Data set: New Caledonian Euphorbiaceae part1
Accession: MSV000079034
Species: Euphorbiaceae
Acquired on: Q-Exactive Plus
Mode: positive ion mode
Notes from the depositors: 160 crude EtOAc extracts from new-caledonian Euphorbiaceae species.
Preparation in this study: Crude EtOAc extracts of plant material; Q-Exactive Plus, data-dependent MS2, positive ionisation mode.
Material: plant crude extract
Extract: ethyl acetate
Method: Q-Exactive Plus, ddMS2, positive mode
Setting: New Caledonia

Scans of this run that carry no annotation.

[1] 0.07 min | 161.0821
Product m/z	I
54.0345	115
67.0295	65
68.0501	393
69.0453	61
79.0295	150
92.0499	110
93.0451	633
95.0607	248
96.0448	283
107.0606	52
108.0559	44
111.0558	57
119.0609	211
120.0558	999
121.0638	307
134.0712	173
161.0822	972

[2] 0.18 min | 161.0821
Product m/z	I
54.0344	149
68.0500	323
69.0453	63
79.0296	162
92.0500	57
93.0451	581
95.0605	262
96.0448	246
107.0607	41
108.0558	51
111.0555	73
119.0604	200
120.0557	817
121.0637	374
134.0713	164
161.0821	999

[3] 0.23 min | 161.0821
Product m/z	I
54.0345	172
67.0296	50
68.0501	363
69.0454	40
79.0293	87
92.0500	74
93.0451	626
95.0608	276
96.0446	289
105.0704	46
107.0600	34
111.0555	82
119.0603	199
120.0559	839
121.0636	307
134.0715	197
161.0822	999

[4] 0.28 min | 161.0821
Product m/z	I
54.0345	102
68.0500	406
69.0452	67
79.0295	79
92.0499	61
93.0451	687
95.0607	176
96.0446	256
111.0550	53
119.0606	99
120.0558	827
121.0639	294
134.0714	256
136.0504	50
161.0823	999

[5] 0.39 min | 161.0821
Product m/z	I
54.0345	173
68.0501	346
69.0452	35
79.0295	157
92.0499	67
93.0451	662
95.0609	230
96.0446	262
108.0553	48
111.0555	66
119.0604	292
120.0558	748
121.0641	244
134.0716	221
136.0510	38
155.9188	31
161.0822	999

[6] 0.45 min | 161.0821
Product m/z	I
54.0345	93
67.0296	68
68.0501	362
79.0296	82
92.0500	98
93.0452	570
95.0608	201
96.0447	249
107.0607	62
111.0556	74
119.0605	105
120.0559	876
121.0637	393
134.0712	99
161.0821	999

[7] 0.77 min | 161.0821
Product m/z	I
54.0344	207
64.0309	608
67.0296	67
68.0500	534
79.0297	140
84.0453	39
93.0451	765
95.0606	191
96.0447	277
107.0602	43
111.0555	74
119.0604	210
120.0558	871
121.0637	316
134.0714	220
161.0822	999

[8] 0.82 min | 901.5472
Product m/z	I
69.0703	44
473.1925	43
499.2116	251
501.2354	41
517.2220	216
518.2272	46
527.2057	51
529.2220	229
535.2347	56
545.2170	999
546.2202	175
555.2012	74
563.2267	47
573.2116	275
574.2143	54
605.2374	115

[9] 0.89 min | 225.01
Product m/z	I
55.9351	114
61.0113	219
62.0191	999
63.0225	50
64.0149	72
71.9299	168
72.9377	119
87.9069	43
89.9403	43
90.9481	134
105.9173	65
118.9250	78
134.9561	88
137.0117	229
146.9958	116
150.9510	85
151.9592	62
155.0222	86
165.0066	735
166.0077	69
178.9456	60
179.9541	55
183.0172	91

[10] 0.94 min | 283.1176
Product m/z	I
95.0494	202
109.0650	201
113.0599	153
119.0855	172
131.0856	193
133.1011	366
143.0856	342
145.1010	249
147.0802	209
159.0807	206
161.0598	143
161.0960	599
163.0751	368
171.0801	390
173.0957	154
175.0755	189
177.0912	124
189.0909	999
199.0752	393
202.0622	194
205.0859	149
207.1018	201
217.0858	668
235.0965	699
247.0961	211
247.1325	185
253.1076	130
265.1064	180

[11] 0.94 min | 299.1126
Product m/z	I
107.0857	86
119.0856	229
123.0443	89
131.0854	191
135.0804	853
147.0803	210
149.0960	138
159.0805	801
161.0961	153
163.0753	745
165.0910	145
175.0754	261
177.0910	246
181.0857	158
187.0753	678
189.0910	188
191.0702	999
193.0860	141
199.0755	85
203.0700	168
204.0779	136
205.0858	984
215.0701	277
217.0859	142
233.0808	514
251.0912	85
263.0905	102
299.1120	186

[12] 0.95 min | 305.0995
Product m/z	I
51.9951	47
53.9011	39
61.0113	280
64.0424	387
64.0462	268
173.0588	49
197.9100	68
199.1126	50
222.0253	45
228.9283	438
230.9075	166
245.9312	50
246.9387	486
263.9422	86
305.1004	999

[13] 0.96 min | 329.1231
Product m/z	I
95.0495	283
111.0442	180
123.0440	947
125.0599	177
127.0391	219
135.0804	959
141.0547	348
147.0805	201
159.0803	257
161.0593	137
161.0955	145
163.0752	910
169.0494	391
175.0754	391
177.0909	186
179.0702	999
187.0599	555
187.0756	338
191.0700	422
193.0860	195
203.0706	316
205.0845	251
209.0811	180
215.0706	349
217.0862	167
233.0807	225
247.0962	140
275.0904	156

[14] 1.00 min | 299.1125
Product m/z	I
62.0191	151
95.0494	81
109.0653	82
111.0445	81
119.0856	304
131.0855	217
135.0805	823
147.0806	247
149.0960	90
159.0803	977
161.0964	255
163.0751	760
165.0912	219
175.0751	393
177.0914	313
181.0861	211
187.0752	734
189.0905	275
191.0701	999
192.0736	85
193.0861	228
203.0705	238
204.0778	174
205.0859	978
215.0706	344
217.0865	145
233.0806	560
299.1128	161

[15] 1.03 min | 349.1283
Product m/z	I
69.0341	506
95.0495	752
109.0652	541
111.0445	636
123.0442	367
125.0594	380
133.0650	450
135.0441	390
135.0802	474
137.0599	441
145.1012	365
151.0754	696
153.0547	449
157.1012	439
159.0802	366
161.0596	999
163.0749	488
173.0960	731
175.0754	386
179.0703	836
187.1116	448
197.0965	545
199.1127	425
215.1067	650
217.1231	389
225.0921	377
243.1013	376
257.1176	470

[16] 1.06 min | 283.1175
Product m/z	I
89.0600	359
93.0703	180
95.0496	205
97.0652	348
109.0651	185
119.0857	128
123.0444	150
135.0807	170
145.1011	228
147.0804	144
149.0956	287
159.0804	383
161.0597	142
161.0961	220
163.0749	119
173.0959	333
175.0753	999
177.0906	314
179.0700	194
187.0756	151
189.0913	228
191.1064	154
201.0910	281
217.0856	187
219.1015	214
235.0966	140
265.1082	132
283.1177	846

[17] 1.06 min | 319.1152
Product m/z	I
99.8574	15
172.9780	15
176.0886	16
187.8805	17
319.1151	999

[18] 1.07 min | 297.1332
Product m/z	I
93.0703	164
95.0496	195
105.0701	140
109.0649	136
121.0649	201
121.1013	203
131.0853	279
137.0596	150
145.1011	304
147.0804	135
149.0960	999
159.0806	256
159.1168	481
161.0956	147
169.1008	165
173.0959	225
177.0908	200
187.1118	505
192.9624	180
193.9701	138
197.0958	218
205.1223	246
215.1064	669
233.1175	430
243.1009	156
261.1120	401
279.1225	198
297.1326	330

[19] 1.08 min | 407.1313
Product m/z	I
79.0216	28
199.0734	22
204.1469	16
219.9317	15
335.9364	18
389.1198	224
407.1313	999

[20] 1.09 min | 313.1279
Product m/z	I
95.0495	145
121.0649	137
133.1013	133
135.0806	150
137.0597	341
147.0800	131
149.0959	179
159.1168	154
161.0959	437
163.0748	190
164.0833	127
165.0909	999
167.1067	125
175.1118	198
185.0960	259
187.1116	181
189.0910	142
191.0701	309
193.0857	130
203.1066	378
209.0809	186
210.0885	287
211.0963	186
213.0912	176
231.1015	427
249.1113	178
277.1073	142
295.1180	128

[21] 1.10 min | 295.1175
Product m/z	I
95.0496	225
121.0651	345
133.1011	178
137.0598	244
145.0649	185
147.0804	256
149.0959	376
157.1012	272
159.0806	247
159.1170	206
161.0960	405
164.0831	334
165.0910	999
167.1065	249
175.0753	181
175.1119	425
185.0961	527
187.1116	257
189.0910	229
203.1067	608
210.0887	691
211.0963	319
213.0910	362
231.1015	489
234.9883	251
249.1125	270
277.1069	207
295.1183	192

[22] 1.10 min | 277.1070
Product m/z	I
95.0495	490
97.0652	518
105.0702	255
109.0650	346
123.0443	352
131.0856	245
135.0440	340
137.0596	583
143.0855	252
145.0649	268
145.1014	249
147.0440	254
147.0804	255
157.1011	579
159.0804	345
159.1167	320
161.0598	277
161.0961	336
175.1115	623
185.0961	999
187.1117	519
189.0909	263
203.1065	966
213.0910	855
215.1066	286
231.1015	957
259.0966	255
277.1068	409

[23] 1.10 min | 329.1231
Product m/z	I
119.0857	146
131.0859	47
135.0804	145
147.0804	247
159.0807	103
161.0601	94
163.0752	200
165.0915	55
167.0705	57
175.0754	999
176.0804	46
177.0911	54
179.0700	82
179.1065	48
185.0600	91
187.0755	97
189.0905	96
191.0702	104
193.0864	87
203.0704	442
204.0778	120
205.0857	56
207.1017	148
215.0702	61
217.0858	135
221.0808	82
231.0654	50
235.0963	154

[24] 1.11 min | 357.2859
Product m/z	I
96.0812	157
113.1076	48
114.0915	943
131.1179	321
209.1648	243
226.1912	91
227.1753	999
228.1791	49
244.2018	564
322.2489	127
339.2753	134
340.2591	337
357.2859	476

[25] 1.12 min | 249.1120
Product m/z	I
93.0703	331
97.0652	345
105.0701	424
107.0857	308
119.0858	494
131.0857	340
133.1010	437
143.0858	280
145.0647	389
145.1011	572
147.0806	392
147.1168	388
149.0958	310
157.1012	714
159.0807	292
159.1165	404
161.0963	662
175.1118	801
185.0962	767
185.1325	339
187.1114	352
188.9251	461
189.0911	309
203.1067	999
203.1427	482
231.1017	479
231.1376	405
249.1118	518

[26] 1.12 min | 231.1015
Product m/z	I
105.0703	172
117.0700	134
119.0856	137
129.0700	153
131.0855	154
133.0650	104
133.1016	98
142.0781	124
143.0856	192
145.0647	178
145.1013	165
147.0804	130
157.0650	118
157.1011	424
159.0803	121
161.0600	102
161.0966	104
171.0808	100
175.0757	99
175.1118	291
185.0961	999
185.1325	104
186.1001	93
187.1119	129
203.1067	367
213.0910	321
213.1275	112
231.1016	588

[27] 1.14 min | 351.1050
Product m/z	I
62.0192	22
79.0217	109
190.9459	28
228.9292	26
245.9300	23
263.9432	27
273.9270	124
281.7777	20
351.1053	999

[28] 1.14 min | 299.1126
Product m/z	I
62.0190	104
69.0705	385
83.0496	999
95.0496	104
107.0495	117
109.0651	101
111.0443	703
119.0852	79
123.0444	171
127.0389	121
129.0547	153
139.0391	118
141.0550	106
147.0805	125
153.0547	102
161.0961	215
165.0908	187
171.0805	125
175.0751	293
189.0910	383
193.0865	231
199.0760	102
217.0858	286
235.0968	112
245.0810	115
263.0911	101
281.1018	162
299.1125	242

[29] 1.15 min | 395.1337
Product m/z	I
83.0496	999
95.0494	364
107.0857	285
109.0650	250
111.0442	378
111.0805	338
123.0439	300
125.0597	612
127.0391	411
133.0650	284
135.0442	247
135.0800	248
137.0592	268
139.0388	512
151.0391	314
151.0751	669
153.0548	372
155.0702	264
159.0805	229
161.0598	350
163.0388	380
163.0747	253
165.0544	236
179.0702	630
201.0914	279
207.0642	226
213.0911	232
225.0759	218

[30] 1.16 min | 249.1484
Product m/z	I
57.0705	77
64.0044	169
107.0857	90
119.0855	127
123.0807	190
133.1011	93
135.0804	77
145.1008	122
147.0805	235
149.0959	73
153.0908	999
157.1010	85
159.1167	85
161.0959	423
173.0961	122
175.0754	232
175.1122	117
175.1485	100
185.1327	80
187.1118	168
188.9249	122
189.0909	330
189.1271	177
203.1429	295
205.1588	75
213.1272	320
231.1380	223
249.1481	277

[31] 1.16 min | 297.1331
Product m/z	I
119.0857	309
121.0650	234
131.0856	250
143.0853	296
145.1011	356
147.0804	893
149.0959	446
159.0805	227
159.1168	519
161.1324	159
169.1010	243
171.1168	255
173.0961	247
175.0755	322
175.1112	167
187.1118	999
189.1272	223
191.0704	172
191.1064	205
195.1015	201
197.0955	251
205.1221	421
215.1068	736
219.1014	192
233.1170	891
243.1016	177
261.1119	448
279.1225	244

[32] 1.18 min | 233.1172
Product m/z	I
95.0493	83
105.0702	165
109.0649	80
117.0700	93
119.0856	217
129.0699	83
131.0858	218
133.1012	90
135.0804	89
143.0855	135
145.0647	129
145.1012	284
147.0803	999
148.0838	97
149.0958	84
159.0803	220
159.1168	406
161.0957	105
173.0964	164
173.1324	81
175.1123	107
187.1116	726
187.1482	92
191.0709	164
205.1226	149
215.1067	150
215.1424	120
233.1172	508

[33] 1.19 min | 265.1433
Product m/z	I
69.0705	119
95.0858	347
97.0650	156
105.0700	195
107.0857	255
113.0599	144
119.0855	238
129.0699	129
131.0854	142
133.1011	162
143.0854	769
145.1010	298
147.0804	122
151.0753	139
157.1010	999
159.1167	236
161.0959	395
161.1322	271
170.1087	158
173.1323	539
183.1164	128
185.1323	682
189.1268	123
201.1272	455
219.1377	225
229.1221	130
247.1324	207
265.1426	126

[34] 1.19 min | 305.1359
Product m/z	I
130.1007	50
246.9383	59
287.1282	58
305.1359	999

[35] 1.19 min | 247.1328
Product m/z	I
69.0704	140
95.0496	184
105.0702	292
107.0858	339
119.0857	376
131.0856	311
133.1013	191
135.0805	155
143.0855	540
145.1012	370
147.0804	191
151.0754	140
157.1012	300
159.0805	319
159.1167	315
161.0961	546
163.0753	323
173.0964	151
173.1325	876
183.1168	391
187.0754	255
187.1116	241
201.1274	999
205.0858	165
211.1119	181
219.1376	158
229.1224	385
247.1329	879

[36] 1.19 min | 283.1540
Product m/z	I
55.0186	83
95.0860	130
109.0651	84
119.0856	90
133.1013	99
143.0853	102
145.0647	86
145.1011	125
147.0802	137
151.0755	219
157.1012	112
159.0805	160
159.1167	195
161.0959	181
163.0753	999
173.1324	230
175.1118	607
177.1273	330
183.1170	77
185.1320	97
187.1117	525
189.0909	112
201.1275	231
205.1223	928
211.1115	87
219.1378	108
229.1224	122
247.1330	266

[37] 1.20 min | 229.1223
Product m/z	I
59.0498	73
61.0113	53
105.0701	88
117.0701	53
128.0620	163
129.0698	68
131.0855	125
142.0777	97
143.0854	773
145.1011	361
150.9506	80
155.0854	194
156.0936	78
157.1010	334
159.0802	57
159.1163	55
168.0932	123
170.1089	170
171.0808	61
173.0960	338
173.1322	172
183.1167	999
184.1199	72
185.1321	175
187.0751	196
201.1272	189
211.1116	337
229.1220	284

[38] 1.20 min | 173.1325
Product m/z	I
67.0548	10
91.0546	9
105.0701	25
117.0702	23
119.0856	59
129.0694	12
130.0776	11
131.0855	188
133.1011	10
143.0855	25
144.0934	28
145.1011	192
146.1044	11
155.0853	8
158.1089	164
171.1165	23
173.1324	999

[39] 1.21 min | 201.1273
Product m/z	I
67.0548	43
105.0701	54
119.0859	152
131.0856	425
143.0855	230
144.0939	59
145.1013	380
155.0856	75
157.1012	98
158.1090	321
159.0805	101
159.1168	93
168.0934	150
170.1096	64
171.1169	111
172.0880	70
173.0965	131
173.1325	999
174.1360	57
183.1169	283
186.1040	80
201.1274	421

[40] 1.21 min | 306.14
Product m/z	I
61.0112	238
145.8604	117
217.0506	175
228.9282	467
231.1000	478
246.9388	278
263.9410	111
306.1389	999

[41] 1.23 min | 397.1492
Product m/z	I
79.0547	354
95.0496	862
107.0494	344
111.0442	355
119.0858	452
123.0439	361
125.0598	394
135.0804	410
145.0650	400
147.0801	894
153.0542	415
159.0804	446
163.0751	999
175.0753	498
185.0960	462
191.0700	849
197.0963	372
209.0807	797
211.0759	375
211.1112	383
213.0913	388
223.1109	552
241.1223	340
251.1066	962
269.1165	472
297.1117	586
315.1220	693
361.1265	444

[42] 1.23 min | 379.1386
Product m/z	I
83.0495	382
95.0495	999
105.0702	335
111.0443	541
119.0857	491
147.0802	923
153.0545	495
159.0806	448
163.0751	656
175.0752	614
177.0906	539
185.0958	466
187.0753	367
191.0698	795
203.0703	341
211.0757	439
211.1113	422
213.0906	459
223.1121	555
227.1069	369
229.0865	352
241.1225	379
251.1078	691
269.1169	551
297.1119	501
315.1226	668
361.1287	532
379.1381	350

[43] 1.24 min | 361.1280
Product m/z	I
95.0495	639
111.0444	634
145.0647	534
147.0806	602
155.0854	453
159.0805	496
163.0750	552
183.0799	448
185.0962	493
187.0750	520
191.0695	586
192.0930	525
209.0964	535
211.0755	602
211.1111	591
213.0911	473
223.1114	999
229.0856	497
241.1217	466
251.1069	951
253.1218	542
255.1013	470
269.1168	791
279.1018	576
297.1119	737
315.1219	975
343.1172	671
361.1277	479

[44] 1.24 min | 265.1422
Product m/z	I
79.0218	225
95.0860	335
105.0704	370
107.0861	271
109.0653	196
119.0858	329
121.0649	244
131.0858	217
133.1014	438
135.0808	207
137.0235	264
143.0855	825
145.1013	517
149.0961	545
157.1012	999
159.0806	342
159.1166	202
161.0962	728
161.1326	192
173.0963	348
173.1324	537
177.0902	200
185.1325	558
187.0753	285
201.0916	234
201.1273	481
219.1377	309
247.1333	230

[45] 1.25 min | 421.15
Product m/z	I
377.1206	257
378.1233	26
403.1376	18
421.1468	999

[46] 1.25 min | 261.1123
Product m/z	I
67.0549	450
69.0340	198
81.0704	165
93.0702	317
95.0495	999
97.0651	194
105.0702	160
109.0650	362
111.0806	310
119.0856	203
121.0650	647
123.0443	337
131.0855	187
137.0597	247
139.0755	313
143.0858	227
145.1012	262
147.0804	246
159.0800	154
159.1168	381
169.1013	173
171.1168	144
173.0959	274
187.1118	542
197.0959	210
215.1068	451
243.1021	146
261.1086	308

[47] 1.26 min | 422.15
Product m/z	I
377.1207	483
378.1240	185
422.1501	999

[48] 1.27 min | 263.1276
Product m/z	I
105.0701	142
117.0700	108
119.0855	123
128.0621	166
131.0854	192
133.1012	79
143.0854	999
144.0887	52
145.1011	673
155.0853	76
157.1011	95
159.0804	148
159.1165	92
161.0959	189
168.0929	62
171.0803	53
171.1166	299
173.1322	178
181.1008	58
183.1166	83
187.0752	166
189.1274	92
199.1115	205
201.1276	72
217.1223	156
227.1056	52
245.1174	106
263.1282	98

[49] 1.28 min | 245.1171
Product m/z	I
105.0702	106
109.0651	218
128.0622	162
131.0855	144
143.0855	999
145.1011	148
155.0859	73
156.0933	86
157.1012	90
159.0804	149
167.9536	113
168.0935	76
171.0808	66
171.1167	338
173.1320	57
175.0751	67
181.1014	66
183.1169	77
185.0957	57
185.9643	171
189.0908	92
189.1271	68
199.1117	444
200.1171	64
201.1278	80
217.1224	102
227.1063	109
245.1171	299

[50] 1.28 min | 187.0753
Product m/z	I
105.0701	65
115.0543	54
117.0700	57
128.0621	999
129.0649	47
131.0855	82
141.0698	61
143.0854	860
144.0887	57
145.0648	53
155.0601	72
169.0645	122
187.0754	52

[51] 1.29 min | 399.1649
Product m/z	I
69.0705	210
95.0492	318
97.0650	359
109.0650	414
111.0441	256
123.0441	181
125.0598	164
135.0802	458
137.0596	145
141.0544	135
149.0598	168
149.0962	213
161.0958	135
163.0750	422
175.0754	165
177.0548	146
177.0913	131
187.0752	999
191.0701	446
193.0859	271
207.1013	345
209.0805	380
238.0833	171
239.0889	324
271.1329	174
299.1274	168
317.1378	133
363.1440	186
